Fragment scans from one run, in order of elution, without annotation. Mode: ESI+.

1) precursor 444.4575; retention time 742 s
Masse 135.079 Int. 1029
Masse 146.100 Int. 823
Masse 151.110 Int. 857
Masse 158.966 Int. 823
Masse 179.070 Int. 1063
Masse 190.986 Int. 961
Masse 193.160 Int. 961
Masse 241.142 Int. 755
Masse 293.815 Int. 1183
Masse 355.210 Int. 1372
Masse 375.097 Int. 857
Masse 412.367 Int. 1063
Masse 441.203 Int. 1029
Masse 444.462 Int. 9999

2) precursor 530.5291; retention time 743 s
Masse 137.093 Int. 682
Masse 165.093 Int. 790
Masse 247.086 Int. 671
Masse 256.285 Int. 862
Masse 257.141 Int. 850
Masse 283.262 Int. 778
Masse 291.078 Int. 778
Masse 378.739 Int. 707
Masse 397.309 Int. 635
Masse 405.197 Int. 778
Masse 464.405 Int. 611
Masse 520.006 Int. 635
Masse 528.544 Int. 2251
Masse 530.527 Int. 9999

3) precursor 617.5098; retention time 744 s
Masse 99.045 Int. 1485
Masse 108.087 Int. 1832
Masse 109.073 Int. 2549
Masse 110.073 Int. 1955
Masse 111.092 Int. 2228
Masse 111.117 Int. 1510
Masse 147.100 Int. 1460
Masse 231.075 Int. 1659
Masse 248.214 Int. 1411
Masse 280.206 Int. 1609
Masse 353.349 Int. 1683
Masse 508.535 Int. 1609
Masse 615.538 Int. 1832
Masse 617.503 Int. 9999

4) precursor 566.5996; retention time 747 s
Masse 149.137 Int. 1284
Masse 167.181 Int. 1712
Masse 254.284 Int. 2140
Masse 268.293 Int. 1556
Masse 282.316 Int. 9999
Masse 283.317 Int. 3034
Masse 309.335 Int. 1382
Masse 492.544 Int. 1673
Masse 508.542 Int. 1556
Masse 509.555 Int. 1323
Masse 510.561 Int. 2276
Masse 512.573 Int. 1907
Masse 520.576 Int. 3132
Masse 521.586 Int. 1887

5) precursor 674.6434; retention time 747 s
Masse 103.059 Int. 654
Masse 124.087 Int. 1774
Masse 132.984 Int. 677
Masse 166.098 Int. 9999
Masse 167.040 Int. 654
Masse 167.100 Int. 2485
Masse 177.145 Int. 712
Masse 209.121 Int. 700
Masse 323.199 Int. 735
Masse 345.298 Int. 654
Masse 367.988 Int. 735
Masse 663.566 Int. 712
Masse 672.631 Int. 922
Masse 674.646 Int. 2206

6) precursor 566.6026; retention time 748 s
Masse 242.258 Int. 930
Masse 264.266 Int. 1330
Masse 268.301 Int. 2920
Masse 271.325 Int. 1111
Masse 282.316 Int. 9999
Masse 283.324 Int. 1227
Masse 284.992 Int. 853
Masse 311.296 Int. 1111
Masse 380.424 Int. 969
Masse 492.557 Int. 956
Masse 508.538 Int. 1137
Masse 510.563 Int. 827
Masse 520.585 Int. 2583
Masse 521.600 Int. 892

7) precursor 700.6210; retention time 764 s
Masse 124.089 Int. 1242
Masse 153.163 Int. 1503
Masse 155.104 Int. 1220
Masse 177.111 Int. 1285
Masse 184.072 Int. 9999
Masse 225.116 Int. 1874
Masse 260.826 Int. 1482
Masse 263.236 Int. 1655
Masse 274.256 Int. 1242
Masse 412.322 Int. 1285
Masse 420.271 Int. 1372
Masse 432.399 Int. 1263
Masse 434.306 Int. 1263
Masse 700.626 Int. 5122

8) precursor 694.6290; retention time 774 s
Masse 124.084 Int. 909
Masse 188.077 Int. 963
Masse 191.010 Int. 760
Masse 217.141 Int. 773
Masse 258.273 Int. 814
Masse 294.290 Int. 787
Masse 311.294 Int. 1194
Masse 328.257 Int. 828
Masse 347.185 Int. 801
Masse 454.506 Int. 1031
Masse 458.915 Int. 923
Masse 494.563 Int. 828
Masse 495.561 Int. 2239
Masse 694.630 Int. 9999

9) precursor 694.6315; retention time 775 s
Masse 133.083 Int. 684
Masse 134.092 Int. 881
Masse 415.372 Int. 750
Masse 482.530 Int. 1079
Masse 482.575 Int. 868
Masse 486.163 Int. 789
Masse 494.559 Int. 1263
Masse 494.595 Int. 1013
Masse 520.596 Int. 684
Masse 530.603 Int. 803
Masse 549.631 Int. 816
Masse 551.543 Int. 737
Masse 628.609 Int. 763
Masse 694.631 Int. 9999

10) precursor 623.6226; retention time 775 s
Masse 133.087 Int. 665
Masse 252.270 Int. 1479
Masse 254.279 Int. 951
Masse 264.163 Int. 508
Masse 264.269 Int. 9999
Masse 265.273 Int. 2092
Masse 282.278 Int. 3618
Masse 282.315 Int. 2685
Masse 283.283 Int. 906
Masse 292.303 Int. 574
Masse 351.146 Int. 476
Masse 492.552 Int. 561
Masse 520.587 Int. 495
Masse 622.033 Int. 561

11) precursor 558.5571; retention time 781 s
Masse 115.044 Int. 1584
Masse 117.086 Int. 1632
Masse 135.011 Int. 1445
Masse 135.966 Int. 1282
Masse 161.107 Int. 1305
Masse 178.141 Int. 1701
Masse 202.072 Int. 1282
Masse 235.007 Int. 1468
Masse 260.299 Int. 1609
Masse 307.192 Int. 1258
Masse 425.206 Int. 1305
Masse 501.384 Int. 1305
Masse 556.577 Int. 3496
Masse 558.560 Int. 9999

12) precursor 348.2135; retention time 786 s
Masse 118.974 Int. 734
Masse 148.087 Int. 3344
Masse 151.076 Int. 796
Masse 165.115 Int. 1122
Masse 166.093 Int. 964
Masse 166.113 Int. 681
Masse 187.097 Int. 702
Masse 206.136 Int. 765
Masse 229.967 Int. 660
Masse 230.140 Int. 9999
Masse 230.978 Int. 671
Masse 231.139 Int. 1844
Masse 241.169 Int. 702
Masse 248.148 Int. 828

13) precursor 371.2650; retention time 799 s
Masse 107.082 Int. 2785
Masse 162.947 Int. 3547
Masse 180.956 Int. 4975
Masse 184.074 Int. 4855
Masse 198.967 Int. 4643
Masse 206.139 Int. 2549
Masse 214.921 Int. 2619
Masse 216.980 Int. 3047
Masse 253.142 Int. 2834
Masse 258.037 Int. 4760
Masse 264.270 Int. 9311
Masse 362.260 Int. 6166
Masse 362.764 Int. 4189
Masse 371.264 Int. 9999

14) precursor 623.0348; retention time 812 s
Masse 125.991 Int. 1823
Masse 206.967 Int. 1567
Masse 312.933 Int. 1567
Masse 344.110 Int. 1709
Masse 395.361 Int. 1796
Masse 431.315 Int. 1652
Masse 435.985 Int. 1652
Masse 478.003 Int. 3191
Masse 488.754 Int. 1709
Masse 516.023 Int. 1538
Masse 522.236 Int. 1910
Masse 571.516 Int. 1709
Masse 617.418 Int. 2109
Masse 623.037 Int. 9999

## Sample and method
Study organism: Pseudomonas aeruginosa group
MS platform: maXis
Study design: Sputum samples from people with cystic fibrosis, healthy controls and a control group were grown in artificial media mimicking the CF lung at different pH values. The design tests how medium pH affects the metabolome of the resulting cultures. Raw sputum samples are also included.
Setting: pH 8
Material: sputum culture in artificial CF medium
Health: cystic fibrosis
Dataset: WinCF pH Experiments
MassIVE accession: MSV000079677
